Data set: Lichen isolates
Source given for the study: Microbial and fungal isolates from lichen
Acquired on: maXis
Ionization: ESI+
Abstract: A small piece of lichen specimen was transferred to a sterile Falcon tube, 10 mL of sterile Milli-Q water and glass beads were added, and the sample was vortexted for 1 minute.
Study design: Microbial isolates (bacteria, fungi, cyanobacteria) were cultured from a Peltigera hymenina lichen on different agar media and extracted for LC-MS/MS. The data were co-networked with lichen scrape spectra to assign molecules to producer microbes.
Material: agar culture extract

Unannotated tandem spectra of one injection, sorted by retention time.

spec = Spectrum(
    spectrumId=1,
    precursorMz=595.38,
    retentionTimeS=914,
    m_z=np.array([292.76, 331.18, 362.24, 375.27, 378.42, 395.08, 510.27, 592.78, 593.38, 595.38]),
    RelativeIntensity=np.array([19, 36, 24, 19, 18, 17, 30, 20, 20, 1000])
)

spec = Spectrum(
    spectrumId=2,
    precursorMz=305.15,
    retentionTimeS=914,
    m_z=np.array([129.07, 145.01, 149.02, 186.10, 195.47, 237.66, 258.89, 268.55, 305.16, 305.25]),
    RelativeIntensity=np.array([64, 59, 101, 55, 58, 66, 56, 67, 1000, 56])
)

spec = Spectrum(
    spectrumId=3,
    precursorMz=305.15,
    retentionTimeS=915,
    m_z=np.array([71.36, 82.91, 104.98, 186.85, 197.97, 268.00, 302.28, 302.92, 303.16, 305.16]),
    RelativeIntensity=np.array([75, 71, 99, 69, 77, 69, 84, 69, 77, 1000])
)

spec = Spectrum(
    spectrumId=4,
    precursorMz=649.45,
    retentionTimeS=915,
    m_z=np.array([309.24, 323.95, 325.94, 509.45, 510.98, 566.17, 566.59, 630.42, 647.42, 649.45]),
    RelativeIntensity=np.array([68, 52, 56, 54, 52, 62, 51, 76, 59, 1000])
)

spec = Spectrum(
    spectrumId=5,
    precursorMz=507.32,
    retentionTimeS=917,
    m_z=np.array([57.81, 127.04, 155.07, 171.06, 175.12, 239.22, 381.18, 453.73, 499.82, 507.33]),
    RelativeIntensity=np.array([24, 26, 26, 55, 28, 28, 36, 27, 26, 1000])
)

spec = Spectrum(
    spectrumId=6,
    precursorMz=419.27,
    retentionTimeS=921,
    m_z=np.array([155.07, 157.06, 171.04, 207.53, 213.01, 293.13, 329.18, 333.17, 375.83, 419.27]),
    RelativeIntensity=np.array([23, 23, 25, 24, 30, 27, 25, 35, 25, 1000])
)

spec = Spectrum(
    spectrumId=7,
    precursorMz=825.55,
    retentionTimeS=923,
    m_z=np.array([67.61, 73.84, 119.08, 265.96, 347.84, 348.84, 426.83, 446.68, 489.08, 825.56]),
    RelativeIntensity=np.array([112, 95, 104, 116, 120, 110, 89, 91, 91, 1000])
)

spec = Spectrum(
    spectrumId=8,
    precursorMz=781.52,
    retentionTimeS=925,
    m_z=np.array([184.07, 226.94, 231.19, 238.90, 289.90, 336.86, 376.81, 401.25, 735.75, 781.53]),
    RelativeIntensity=np.array([183, 79, 81, 81, 86, 97, 81, 86, 88, 1000])
)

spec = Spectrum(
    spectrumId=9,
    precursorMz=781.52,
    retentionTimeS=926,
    m_z=np.array([115.07, 184.07, 203.57, 208.00, 226.95, 351.24, 441.28, 609.42, 724.26, 781.53]),
    RelativeIntensity=np.array([67, 203, 72, 76, 64, 59, 58, 62, 63, 1000])
)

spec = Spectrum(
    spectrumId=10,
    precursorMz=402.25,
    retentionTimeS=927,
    m_z=np.array([129.16, 217.33, 240.89, 248.09, 265.96, 284.26, 300.22, 308.67, 375.91, 402.26]),
    RelativeIntensity=np.array([90, 108, 88, 92, 84, 83, 81, 95, 94, 1000])
)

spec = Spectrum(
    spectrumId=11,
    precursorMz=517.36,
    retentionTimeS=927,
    m_z=np.array([136.11, 183.94, 253.21, 259.89, 278.81, 320.86, 357.15, 373.20, 477.23, 517.37]),
    RelativeIntensity=np.array([89, 99, 89, 85, 99, 162, 91, 99, 99, 1000])
)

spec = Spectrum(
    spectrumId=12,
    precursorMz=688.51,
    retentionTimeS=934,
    m_z=np.array([61.60, 226.95, 248.15, 402.80, 572.43, 619.45, 620.43, 652.85, 688.43, 688.53]),
    RelativeIntensity=np.array([1000, 789, 947, 701, 737, 877, 912, 772, 754, 842])
)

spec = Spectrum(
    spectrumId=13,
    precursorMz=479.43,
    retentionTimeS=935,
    m_z=np.array([225.14, 317.30, 321.32, 336.31, 360.29, 461.42, 462.43, 463.43, 477.42, 479.44]),
    RelativeIntensity=np.array([261, 117, 135, 104, 110, 496, 310, 142, 108, 1000])
)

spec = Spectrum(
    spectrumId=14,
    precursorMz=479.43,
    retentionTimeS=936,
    m_z=np.array([120.47, 207.13, 299.16, 406.86, 421.36, 423.37, 456.94, 461.43, 462.43, 479.44]),
    RelativeIntensity=np.array([96, 97, 94, 97, 133, 105, 88, 465, 294, 1000])
)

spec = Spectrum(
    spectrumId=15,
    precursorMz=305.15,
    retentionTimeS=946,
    m_z=np.array([126.10, 127.65, 136.39, 150.03, 197.15, 238.91, 274.14, 285.86, 305.16, 305.24]),
    RelativeIntensity=np.array([53, 64, 66, 58, 58, 58, 54, 52, 1000, 62])
)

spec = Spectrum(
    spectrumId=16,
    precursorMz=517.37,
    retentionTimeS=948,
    m_z=np.array([186.18, 188.11, 214.99, 390.63, 505.07, 514.43, 515.27, 515.35, 517.28, 517.37]),
    RelativeIntensity=np.array([25, 31, 27, 27, 28, 30, 36, 34, 38, 1000])
)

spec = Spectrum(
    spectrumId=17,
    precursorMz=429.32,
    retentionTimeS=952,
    m_z=np.array([72.69, 149.11, 154.53, 204.74, 226.95, 360.31, 413.28, 429.10, 429.32, 429.37]),
    RelativeIntensity=np.array([72, 82, 128, 98, 233, 68, 75, 91, 1000, 68])
)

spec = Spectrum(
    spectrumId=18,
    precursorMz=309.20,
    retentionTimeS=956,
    m_z=np.array([60.12, 92.02, 109.10, 149.03, 198.19, 231.41, 266.30, 304.01, 306.41, 309.20]),
    RelativeIntensity=np.array([46, 45, 47, 77, 47, 53, 60, 59, 58, 1000])
)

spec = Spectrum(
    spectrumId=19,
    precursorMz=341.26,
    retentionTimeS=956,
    m_z=np.array([46.62, 82.09, 109.13, 128.06, 168.18, 198.49, 240.24, 280.62, 322.31, 341.27]),
    RelativeIntensity=np.array([72, 88, 78, 74, 77, 83, 72, 72, 72, 1000])
)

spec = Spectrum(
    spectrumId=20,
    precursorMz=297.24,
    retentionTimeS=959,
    m_z=np.array([113.30, 165.14, 222.03, 226.95, 227.95, 239.16, 278.07, 283.18, 295.23, 297.24]),
    RelativeIntensity=np.array([75, 86, 89, 80, 77, 114, 83, 81, 115, 1000])
)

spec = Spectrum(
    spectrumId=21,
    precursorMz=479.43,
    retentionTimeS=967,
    m_z=np.array([226.13, 376.25, 421.36, 431.41, 454.64, 461.43, 463.44, 476.31, 477.32, 479.44]),
    RelativeIntensity=np.array([106, 106, 178, 104, 121, 662, 148, 154, 208, 1000])
)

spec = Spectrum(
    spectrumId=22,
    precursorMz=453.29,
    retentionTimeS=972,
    m_z=np.array([53.55, 134.97, 173.08, 266.18, 267.73, 320.17, 327.73, 334.20, 453.29, 453.39]),
    RelativeIntensity=np.array([88, 85, 193, 83, 86, 81, 90, 90, 1000, 88])
)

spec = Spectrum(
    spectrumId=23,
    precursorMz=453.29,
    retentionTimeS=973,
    m_z=np.array([144.08, 210.11, 226.95, 235.21, 236.21, 262.86, 266.19, 351.18, 433.33, 453.29]),
    RelativeIntensity=np.array([97, 71, 99, 64, 64, 70, 82, 70, 78, 1000])
)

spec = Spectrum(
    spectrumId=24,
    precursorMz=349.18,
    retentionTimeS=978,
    m_z=np.array([120.57, 178.32, 210.02, 210.19, 220.85, 301.23, 303.85, 347.19, 347.25, 349.18]),
    RelativeIntensity=np.array([85, 79, 105, 105, 87, 98, 77, 73, 89, 1000])
)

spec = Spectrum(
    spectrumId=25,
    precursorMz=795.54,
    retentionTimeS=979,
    m_z=np.array([107.08, 188.15, 192.10, 226.96, 386.00, 391.43, 650.61, 724.28, 770.88, 795.54]),
    RelativeIntensity=np.array([69, 75, 84, 70, 69, 66, 73, 72, 64, 1000])
)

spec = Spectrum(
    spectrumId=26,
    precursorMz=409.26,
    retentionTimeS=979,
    m_z=np.array([79.61, 100.08, 203.17, 238.91, 255.21, 371.17, 371.21, 409.27, 409.33]),
    RelativeIntensity=np.array([77, 68, 94, 77, 68, 66, 66, 1000, 71])
)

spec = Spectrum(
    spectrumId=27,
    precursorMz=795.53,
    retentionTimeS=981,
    m_z=np.array([158.96, 184.63, 226.95, 298.92, 337.26, 361.22, 713.25, 791.57, 795.38, 795.55]),
    RelativeIntensity=np.array([54, 54, 72, 53, 66, 66, 62, 57, 65, 1000])
)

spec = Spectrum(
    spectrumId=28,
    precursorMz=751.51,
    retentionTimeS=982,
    m_z=np.array([196.08, 197.08, 226.96, 242.92, 283.27, 320.23, 320.87, 577.54, 687.42, 751.51]),
    RelativeIntensity=np.array([99, 69, 99, 68, 80, 83, 94, 72, 77, 1000])
)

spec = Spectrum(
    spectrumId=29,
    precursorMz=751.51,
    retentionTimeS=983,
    m_z=np.array([123.11, 206.14, 226.95, 333.27, 393.22, 531.30, 562.55, 703.99, 751.36, 751.52]),
    RelativeIntensity=np.array([35, 37, 38, 39, 34, 34, 33, 34, 32, 1000])
)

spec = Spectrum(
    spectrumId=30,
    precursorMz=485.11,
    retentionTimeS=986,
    m_z=np.array([160.02, 378.13, 397.78, 402.33, 426.39, 443.07, 469.86, 482.28, 482.80, 485.11]),
    RelativeIntensity=np.array([19, 32, 20, 18, 20, 20, 20, 23, 36, 1000])
)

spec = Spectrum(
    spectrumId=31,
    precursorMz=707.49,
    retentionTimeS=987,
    m_z=np.array([221.23, 265.96, 398.74, 477.57, 563.51, 564.48, 704.99, 705.62, 707.30, 707.49]),
    RelativeIntensity=np.array([17, 17, 16, 17, 30, 24, 28, 21, 19, 1000])
)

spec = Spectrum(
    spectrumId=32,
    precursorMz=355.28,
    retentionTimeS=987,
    m_z=np.array([101.04, 117.10, 223.13, 243.00, 263.24, 317.20, 332.21, 352.36, 353.27, 355.28]),
    RelativeIntensity=np.array([86, 70, 72, 58, 70, 67, 58, 62, 128, 1000])
)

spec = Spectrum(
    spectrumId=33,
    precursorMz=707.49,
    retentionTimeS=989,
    m_z=np.array([99.12, 123.12, 333.17, 355.28, 516.90, 558.85, 684.46, 704.54, 707.49, 707.72]),
    RelativeIntensity=np.array([17, 19, 17, 18, 19, 18, 18, 17, 1000, 27])
)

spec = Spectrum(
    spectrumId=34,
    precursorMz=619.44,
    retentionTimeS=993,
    m_z=np.array([258.70, 301.38, 333.24, 364.39, 461.74, 483.75, 500.76, 547.63, 616.49, 619.44]),
    RelativeIntensity=np.array([42, 42, 50, 38, 43, 44, 48, 45, 52, 1000])
)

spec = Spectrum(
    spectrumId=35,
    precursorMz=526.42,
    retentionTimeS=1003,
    m_z=np.array([64.56, 133.09, 177.11, 202.25, 248.13, 327.19, 509.40, 524.85, 526.44, 526.79]),
    RelativeIntensity=np.array([391, 384, 474, 474, 368, 414, 1000, 444, 602, 406])
)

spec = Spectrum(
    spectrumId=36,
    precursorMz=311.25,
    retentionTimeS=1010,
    m_z=np.array([70.48, 126.30, 153.81, 186.90, 204.98, 247.97, 257.65, 261.47, 309.21, 311.26]),
    RelativeIntensity=np.array([52, 61, 46, 46, 46, 46, 46, 49, 151, 1000])
)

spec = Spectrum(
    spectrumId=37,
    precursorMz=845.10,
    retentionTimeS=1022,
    m_z=np.array([122.10, 185.12, 226.95, 265.96, 273.02, 330.24, 508.23, 803.85, 845.11, 845.23]),
    RelativeIntensity=np.array([74, 73, 118, 80, 77, 63, 72, 63, 1000, 87])
)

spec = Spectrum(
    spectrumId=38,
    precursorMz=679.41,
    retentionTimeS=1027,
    m_z=np.array([158.96, 159.10, 231.15, 401.22, 670.96, 676.52, 677.41, 677.46, 679.42, 679.55]),
    RelativeIntensity=np.array([72, 63, 67, 102, 91, 73, 118, 199, 1000, 70])
)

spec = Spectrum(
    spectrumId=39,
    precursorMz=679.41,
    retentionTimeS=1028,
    m_z=np.array([219.18, 224.26, 465.80, 505.47, 566.73, 589.30, 677.41, 677.46, 677.57, 679.42]),
    RelativeIntensity=np.array([33, 37, 35, 37, 36, 32, 66, 84, 46, 1000])
)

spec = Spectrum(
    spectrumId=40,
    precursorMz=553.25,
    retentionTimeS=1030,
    m_z=np.array([319.28, 352.89, 420.17, 436.26, 519.31, 527.98, 529.88, 553.26, 553.35, 553.38]),
    RelativeIntensity=np.array([54, 67, 87, 55, 61, 70, 67, 1000, 100, 179])
)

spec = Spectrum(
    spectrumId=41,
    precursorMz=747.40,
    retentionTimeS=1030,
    m_z=np.array([147.93, 190.60, 195.11, 217.10, 218.11, 219.11, 679.41, 680.42, 681.43, 747.41]),
    RelativeIntensity=np.array([99, 96, 107, 1000, 115, 140, 379, 102, 137, 96])
)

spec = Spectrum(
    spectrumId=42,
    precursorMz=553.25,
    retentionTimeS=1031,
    m_z=np.array([158.97, 226.95, 419.18, 420.19, 528.00, 550.66, 551.35, 552.89, 553.25, 553.36]),
    RelativeIntensity=np.array([36, 28, 45, 37, 24, 36, 28, 37, 1000, 52])
)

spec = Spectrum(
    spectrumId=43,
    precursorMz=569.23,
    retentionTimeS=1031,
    m_z=np.array([199.13, 226.95, 362.93, 430.91, 440.40, 460.14, 546.10, 564.09, 566.90, 569.23]),
    RelativeIntensity=np.array([100, 96, 162, 147, 96, 104, 112, 98, 96, 1000])
)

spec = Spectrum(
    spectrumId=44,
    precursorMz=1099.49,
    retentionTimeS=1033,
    m_z=np.array([167.16, 242.92, 291.89, 354.27, 374.77, 569.23, 570.23, 571.23, 603.36, 1096.90]),
    RelativeIntensity=np.array([74, 93, 73, 67, 76, 1000, 279, 80, 76, 74])
)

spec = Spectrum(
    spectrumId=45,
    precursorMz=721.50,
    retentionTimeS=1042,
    m_z=np.array([441.30, 447.29, 470.56, 579.49, 579.51, 599.53, 651.43, 681.63, 719.46, 721.51]),
    RelativeIntensity=np.array([133, 93, 107, 93, 113, 89, 152, 105, 113, 1000])
)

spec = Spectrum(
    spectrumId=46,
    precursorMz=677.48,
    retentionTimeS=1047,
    m_z=np.array([119.02, 198.96, 200.89, 297.27, 321.35, 371.15, 378.79, 442.27, 675.42, 677.47]),
    RelativeIntensity=np.array([81, 72, 80, 76, 86, 73, 83, 70, 80, 1000])
)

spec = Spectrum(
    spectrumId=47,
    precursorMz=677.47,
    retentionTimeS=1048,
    m_z=np.array([137.61, 449.45, 476.82, 535.48, 536.47, 593.20, 662.44, 673.64, 674.41, 677.48]),
    RelativeIntensity=np.array([70, 75, 77, 93, 71, 90, 70, 68, 114, 1000])
)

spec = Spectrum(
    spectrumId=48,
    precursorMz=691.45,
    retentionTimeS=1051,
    m_z=np.array([183.18, 187.15, 265.97, 581.28, 652.02, 670.36, 687.51, 688.43, 689.38, 691.46]),
    RelativeIntensity=np.array([99, 85, 90, 93, 85, 90, 83, 81, 81, 1000])
)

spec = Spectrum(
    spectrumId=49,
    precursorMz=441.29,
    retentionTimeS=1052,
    m_z=np.array([114.92, 295.14, 333.15, 376.32, 421.34, 436.39, 438.24, 438.39, 439.40, 441.30]),
    RelativeIntensity=np.array([110, 94, 92, 204, 114, 102, 98, 104, 204, 1000])
)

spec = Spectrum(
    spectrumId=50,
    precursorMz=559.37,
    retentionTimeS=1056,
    m_z=np.array([150.71, 221.49, 226.96, 266.83, 267.00, 475.23, 545.24, 559.38, 559.49, 559.52]),
    RelativeIntensity=np.array([108, 106, 91, 117, 95, 99, 93, 1000, 135, 154])
)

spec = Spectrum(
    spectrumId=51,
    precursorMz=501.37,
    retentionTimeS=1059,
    m_z=np.array([173.07, 211.12, 226.95, 227.96, 232.98, 352.20, 498.95, 499.08, 499.39, 501.38]),
    RelativeIntensity=np.array([41, 38, 138, 41, 52, 47, 38, 39, 70, 1000])
)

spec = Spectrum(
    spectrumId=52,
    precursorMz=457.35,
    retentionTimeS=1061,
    m_z=np.array([157.08, 173.06, 176.15, 197.98, 301.17, 412.31, 446.85, 455.30, 455.37, 457.35]),
    RelativeIntensity=np.array([80, 113, 85, 76, 81, 78, 81, 136, 78, 1000])
)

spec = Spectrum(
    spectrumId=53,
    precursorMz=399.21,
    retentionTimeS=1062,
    m_z=np.array([64.46, 107.17, 265.15, 301.14, 330.95, 334.11, 397.29, 397.33, 399.21, 399.31]),
    RelativeIntensity=np.array([32, 35, 35, 34, 31, 32, 32, 35, 1000, 68])
)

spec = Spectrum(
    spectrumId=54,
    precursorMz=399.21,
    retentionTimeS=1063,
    m_z=np.array([102.94, 197.19, 284.76, 296.27, 323.70, 329.24, 368.25, 397.21, 399.21, 399.31]),
    RelativeIntensity=np.array([80, 64, 65, 80, 67, 65, 84, 77, 1000, 143])
)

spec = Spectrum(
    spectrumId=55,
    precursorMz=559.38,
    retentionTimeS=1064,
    m_z=np.array([65.13, 179.99, 226.94, 265.36, 316.28, 475.32, 497.30, 526.32, 557.66, 559.38]),
    RelativeIntensity=np.array([92, 90, 135, 105, 79, 88, 85, 87, 105, 1000])
)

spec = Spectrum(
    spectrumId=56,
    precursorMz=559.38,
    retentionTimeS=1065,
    m_z=np.array([102.64, 293.58, 301.56, 310.17, 378.34, 454.04, 555.84, 559.13, 559.25, 559.38]),
    RelativeIntensity=np.array([49, 53, 48, 48, 54, 51, 49, 52, 87, 1000])
)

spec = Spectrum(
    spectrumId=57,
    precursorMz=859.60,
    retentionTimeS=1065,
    m_z=np.array([130.00, 130.04, 253.98, 441.29, 441.35, 442.30, 543.30, 547.29, 591.51, 859.61]),
    RelativeIntensity=np.array([111, 101, 111, 1000, 129, 340, 97, 99, 97, 149])
)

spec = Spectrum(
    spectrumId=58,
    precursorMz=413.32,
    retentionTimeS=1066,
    m_z=np.array([148.18, 181.09, 226.46, 242.11, 263.16, 292.41, 343.23, 407.48, 411.08, 413.33]),
    RelativeIntensity=np.array([46, 53, 49, 61, 46, 46, 46, 52, 49, 1000])
)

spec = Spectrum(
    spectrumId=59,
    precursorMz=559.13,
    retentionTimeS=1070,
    m_z=np.array([473.32, 511.29, 513.19, 529.92, 551.42, 555.86, 556.00, 556.38, 559.13, 559.38]),
    RelativeIntensity=np.array([23, 24, 23, 24, 26, 30, 27, 23, 1000, 170])
)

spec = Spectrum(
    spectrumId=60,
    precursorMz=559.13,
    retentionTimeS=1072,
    m_z=np.array([129.99, 270.99, 525.33, 556.32, 557.35, 557.45, 559.13, 559.38, 559.42, 559.52]),
    RelativeIntensity=np.array([18, 19, 19, 22, 23, 21, 1000, 246, 116, 29])
)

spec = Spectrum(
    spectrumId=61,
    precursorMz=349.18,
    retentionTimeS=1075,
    m_z=np.array([53.06, 116.62, 149.03, 172.12, 180.09, 184.92, 279.36, 332.29, 340.85, 349.18]),
    RelativeIntensity=np.array([65, 63, 65, 65, 58, 62, 69, 90, 60, 1000])
)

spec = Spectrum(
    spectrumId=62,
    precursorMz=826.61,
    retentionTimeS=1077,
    m_z=np.array([220.17, 221.17, 236.16, 250.18, 251.18, 266.17, 408.31, 409.31, 441.30, 442.30]),
    RelativeIntensity=np.array([186, 284, 156, 513, 154, 294, 1000, 324, 617, 166])
)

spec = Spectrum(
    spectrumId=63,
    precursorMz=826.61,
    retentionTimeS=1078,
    m_z=np.array([221.17, 222.18, 236.16, 250.18, 266.17, 362.31, 408.31, 409.31, 441.30, 823.53]),
    RelativeIntensity=np.array([468, 208, 161, 574, 497, 286, 1000, 286, 412, 155])
)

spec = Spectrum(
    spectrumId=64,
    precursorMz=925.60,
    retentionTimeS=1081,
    m_z=np.array([78.96, 195.00, 442.30, 456.33, 677.99, 790.00, 922.01, 923.01, 924.01, 925.61]),
    RelativeIntensity=np.array([108, 162, 202, 107, 158, 208, 1000, 245, 156, 188])
)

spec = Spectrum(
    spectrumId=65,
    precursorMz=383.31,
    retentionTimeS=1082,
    m_z=np.array([129.99, 130.11, 216.72, 303.88, 327.19, 367.33, 381.31, 383.12, 383.27, 383.31]),
    RelativeIntensity=np.array([40, 38, 46, 56, 47, 38, 39, 72, 180, 1000])
)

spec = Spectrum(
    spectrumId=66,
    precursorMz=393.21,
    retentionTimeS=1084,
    m_z=np.array([153.17, 156.98, 189.00, 197.65, 280.41, 320.03, 324.00, 334.31, 390.29, 393.21]),
    RelativeIntensity=np.array([88, 83, 88, 85, 81, 85, 78, 79, 85, 1000])
)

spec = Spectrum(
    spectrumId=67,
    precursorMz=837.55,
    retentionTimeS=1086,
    m_z=np.array([69.74, 132.75, 158.02, 251.10, 343.44, 678.46, 778.71, 833.62, 834.52, 837.55]),
    RelativeIntensity=np.array([96, 117, 96, 104, 136, 98, 102, 104, 102, 1000])
)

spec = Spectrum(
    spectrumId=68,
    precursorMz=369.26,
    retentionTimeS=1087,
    m_z=np.array([50.00, 137.13, 210.70, 293.87, 301.21, 302.22, 342.08, 363.16, 369.19, 369.26]),
    RelativeIntensity=np.array([75, 83, 92, 76, 273, 115, 103, 83, 81, 1000])
)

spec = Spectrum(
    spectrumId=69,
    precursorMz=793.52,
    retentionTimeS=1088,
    m_z=np.array([221.17, 249.17, 250.18, 251.18, 266.18, 362.30, 408.31, 409.31, 791.72, 793.53]),
    RelativeIntensity=np.array([381, 179, 511, 234, 268, 288, 526, 173, 181, 1000])
)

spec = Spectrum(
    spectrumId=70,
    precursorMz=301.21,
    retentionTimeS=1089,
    m_z=np.array([172.71, 184.89, 206.14, 213.83, 258.24, 260.80, 261.01, 289.85, 301.14, 301.21]),
    RelativeIntensity=np.array([47, 54, 50, 54, 65, 48, 51, 53, 232, 1000])
)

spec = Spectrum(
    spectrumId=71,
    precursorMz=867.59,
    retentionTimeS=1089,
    m_z=np.array([220.17, 236.17, 362.30, 408.31, 479.45, 481.37, 484.32, 865.61, 865.75, 867.60]),
    RelativeIntensity=np.array([144, 127, 203, 406, 142, 181, 118, 190, 118, 1000])
)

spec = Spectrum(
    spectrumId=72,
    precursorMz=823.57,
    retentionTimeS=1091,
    m_z=np.array([221.17, 236.16, 250.18, 266.17, 362.30, 408.30, 409.31, 441.30, 442.30, 823.57]),
    RelativeIntensity=np.array([607, 188, 645, 391, 235, 826, 140, 703, 222, 1000])
)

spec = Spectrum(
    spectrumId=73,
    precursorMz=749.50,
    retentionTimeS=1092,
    m_z=np.array([111.04, 184.07, 221.17, 226.95, 333.30, 408.28, 530.32, 729.07, 747.42, 749.50]),
    RelativeIntensity=np.array([99, 101, 118, 139, 101, 120, 97, 106, 104, 1000])
)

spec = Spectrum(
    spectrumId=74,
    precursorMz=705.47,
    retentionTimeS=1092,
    m_z=np.array([96.09, 121.10, 145.11, 185.61, 293.20, 317.96, 701.58, 705.35, 705.47, 705.58]),
    RelativeIntensity=np.array([104, 104, 115, 115, 102, 129, 102, 129, 1000, 115])
)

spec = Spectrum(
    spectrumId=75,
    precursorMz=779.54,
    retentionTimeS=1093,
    m_z=np.array([170.57, 212.14, 265.96, 267.00, 397.21, 438.20, 600.90, 615.49, 641.16, 779.55]),
    RelativeIntensity=np.array([63, 54, 60, 55, 52, 57, 53, 55, 66, 1000])
)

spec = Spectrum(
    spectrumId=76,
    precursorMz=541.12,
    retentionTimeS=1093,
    m_z=np.array([133.09, 278.75, 299.26, 322.43, 441.30, 443.30, 507.10, 514.99, 541.12, 541.37]),
    RelativeIntensity=np.array([92, 92, 100, 95, 174, 90, 122, 94, 1000, 84])
)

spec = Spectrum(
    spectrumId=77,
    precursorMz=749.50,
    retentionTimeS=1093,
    m_z=np.array([65.06, 226.94, 226.96, 270.99, 290.43, 308.72, 330.27, 479.34, 745.50, 749.50]),
    RelativeIntensity=np.array([74, 136, 93, 78, 77, 83, 77, 75, 90, 1000])
)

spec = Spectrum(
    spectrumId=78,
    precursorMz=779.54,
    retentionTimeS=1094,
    m_z=np.array([71.44, 265.97, 389.33, 426.94, 441.31, 469.93, 776.53, 777.49, 777.58, 779.55]),
    RelativeIntensity=np.array([30, 42, 30, 33, 34, 39, 32, 35, 52, 1000])
)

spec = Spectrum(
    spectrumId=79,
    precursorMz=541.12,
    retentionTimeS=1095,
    m_z=np.array([196.14, 214.97, 292.08, 300.06, 309.15, 417.03, 535.68, 538.40, 540.87, 541.12]),
    RelativeIntensity=np.array([85, 80, 90, 96, 80, 80, 80, 79, 100, 1000])
)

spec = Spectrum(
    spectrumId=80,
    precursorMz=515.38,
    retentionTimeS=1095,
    m_z=np.array([109.79, 168.06, 281.05, 299.07, 383.26, 456.35, 512.32, 513.63, 515.26, 515.39]),
    RelativeIntensity=np.array([96, 90, 92, 117, 87, 90, 87, 106, 97, 1000])
)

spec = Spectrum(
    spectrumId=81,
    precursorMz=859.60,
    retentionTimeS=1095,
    m_z=np.array([81.10, 170.96, 441.21, 441.30, 441.48, 442.23, 442.30, 443.30, 685.50, 725.44]),
    RelativeIntensity=np.array([98, 100, 114, 1000, 102, 122, 279, 138, 100, 114])
)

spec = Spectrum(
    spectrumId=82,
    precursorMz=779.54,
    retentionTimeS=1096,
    m_z=np.array([113.26, 156.72, 226.95, 304.23, 441.29, 574.89, 624.48, 639.85, 777.57, 779.54]),
    RelativeIntensity=np.array([34, 32, 38, 32, 38, 32, 32, 37, 45, 1000])
)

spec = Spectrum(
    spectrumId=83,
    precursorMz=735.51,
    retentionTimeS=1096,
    m_z=np.array([255.16, 298.24, 304.97, 353.26, 441.29, 569.99, 713.60, 733.55, 733.65, 735.52]),
    RelativeIntensity=np.array([44, 44, 46, 51, 51, 56, 48, 69, 50, 1000])
)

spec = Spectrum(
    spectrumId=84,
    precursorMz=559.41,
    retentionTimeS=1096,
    m_z=np.array([90.61, 151.88, 173.08, 226.94, 478.25, 544.14, 557.09, 557.43, 559.10, 559.41]),
    RelativeIntensity=np.array([79, 67, 76, 82, 80, 70, 148, 103, 130, 1000])
)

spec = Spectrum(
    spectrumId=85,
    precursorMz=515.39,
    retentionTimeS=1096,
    m_z=np.array([119.75, 144.98, 283.85, 344.78, 383.04, 415.11, 515.26, 515.39, 515.64, 515.78]),
    RelativeIntensity=np.array([80, 80, 95, 85, 80, 80, 124, 1000, 82, 87])
)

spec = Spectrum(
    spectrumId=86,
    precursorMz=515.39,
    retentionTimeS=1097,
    m_z=np.array([166.17, 232.64, 299.06, 365.20, 377.03, 467.94, 514.99, 515.28, 515.39, 515.65]),
    RelativeIntensity=np.array([58, 55, 107, 53, 62, 52, 258, 79, 1000, 101])
)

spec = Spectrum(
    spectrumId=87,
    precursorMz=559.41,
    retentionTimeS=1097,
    m_z=np.array([266.13, 491.95, 495.33, 556.50, 556.85, 557.10, 557.44, 559.09, 559.41, 559.60]),
    RelativeIntensity=np.array([95, 85, 90, 101, 101, 150, 102, 134, 1000, 92])
)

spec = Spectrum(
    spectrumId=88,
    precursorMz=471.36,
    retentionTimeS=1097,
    m_z=np.array([121.08, 266.96, 358.72, 391.00, 391.97, 433.35, 437.80, 452.30, 469.32, 471.36]),
    RelativeIntensity=np.array([78, 82, 87, 84, 85, 89, 91, 91, 116, 1000])
)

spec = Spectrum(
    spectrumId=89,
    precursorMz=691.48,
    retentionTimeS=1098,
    m_z=np.array([70.61, 144.31, 232.98, 243.93, 388.04, 687.48, 688.49, 689.50, 691.49, 691.61]),
    RelativeIntensity=np.array([91, 78, 82, 85, 91, 89, 100, 96, 1000, 129])
)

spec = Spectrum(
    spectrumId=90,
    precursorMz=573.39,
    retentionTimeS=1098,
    m_z=np.array([135.00, 185.11, 241.22, 405.12, 475.76, 476.39, 505.34, 569.83, 573.39, 573.45]),
    RelativeIntensity=np.array([128, 154, 115, 111, 158, 106, 137, 104, 1000, 217])
)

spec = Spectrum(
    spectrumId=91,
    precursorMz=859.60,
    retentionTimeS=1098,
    m_z=np.array([164.14, 174.96, 226.95, 315.15, 322.89, 373.17, 441.30, 442.30, 443.30, 856.75]),
    RelativeIntensity=np.array([98, 102, 113, 108, 96, 102, 1000, 562, 164, 136])
)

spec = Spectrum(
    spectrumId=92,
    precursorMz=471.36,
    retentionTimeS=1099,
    m_z=np.array([265.96, 295.13, 337.14, 382.84, 387.19, 427.35, 468.29, 469.33, 471.16, 471.36]),
    RelativeIntensity=np.array([44, 36, 46, 35, 33, 57, 59, 126, 34, 1000])
)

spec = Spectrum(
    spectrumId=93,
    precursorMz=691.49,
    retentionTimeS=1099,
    m_z=np.array([217.10, 224.66, 226.95, 231.13, 619.45, 630.11, 687.42, 689.49, 691.49, 691.59]),
    RelativeIntensity=np.array([47, 53, 50, 48, 63, 47, 51, 64, 1000, 57])
)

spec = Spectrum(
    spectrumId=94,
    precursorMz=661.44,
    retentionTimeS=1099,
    m_z=np.array([91.72, 184.89, 305.29, 309.27, 453.29, 531.76, 549.32, 659.53, 661.44, 661.63]),
    RelativeIntensity=np.array([113, 108, 113, 172, 134, 110, 110, 191, 1000, 110])
)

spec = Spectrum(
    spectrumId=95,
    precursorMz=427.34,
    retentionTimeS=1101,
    m_z=np.array([80.16, 226.95, 235.00, 329.25, 343.99, 352.20, 360.67, 399.34, 425.36, 427.34]),
    RelativeIntensity=np.array([33, 66, 28, 29, 30, 28, 32, 29, 33, 1000])
)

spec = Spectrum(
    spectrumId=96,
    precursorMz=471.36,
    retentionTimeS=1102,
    m_z=np.array([129.99, 217.11, 265.97, 327.78, 427.36, 469.07, 469.31, 469.33, 469.39, 471.36]),
    RelativeIntensity=np.array([93, 55, 87, 53, 54, 73, 115, 58, 102, 1000])
)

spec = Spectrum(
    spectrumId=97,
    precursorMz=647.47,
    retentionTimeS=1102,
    m_z=np.array([219.11, 252.95, 283.27, 405.10, 459.37, 644.47, 645.41, 645.50, 647.34, 647.47]),
    RelativeIntensity=np.array([53, 53, 52, 51, 56, 70, 65, 89, 51, 1000])
)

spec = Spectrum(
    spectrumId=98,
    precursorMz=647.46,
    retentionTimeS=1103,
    m_z=np.array([87.32, 329.08, 344.19, 421.26, 639.67, 644.41, 644.61, 645.49, 647.13, 647.47]),
    RelativeIntensity=np.array([16, 14, 14, 16, 14, 17, 15, 25, 16, 1000])
)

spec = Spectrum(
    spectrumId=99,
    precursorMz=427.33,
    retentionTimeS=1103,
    m_z=np.array([66.32, 226.95, 337.27, 343.23, 384.11, 420.12, 425.26, 427.21, 427.34, 427.42]),
    RelativeIntensity=np.array([66, 134, 56, 58, 55, 56, 57, 57, 1000, 61])
)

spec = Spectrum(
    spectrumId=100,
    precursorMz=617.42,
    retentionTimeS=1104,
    m_z=np.array([50.53, 69.47, 208.18, 268.16, 334.24, 533.65, 615.50, 617.42, 617.49, 617.56]),
    RelativeIntensity=np.array([69, 89, 79, 89, 128, 76, 210, 1000, 149, 162])
)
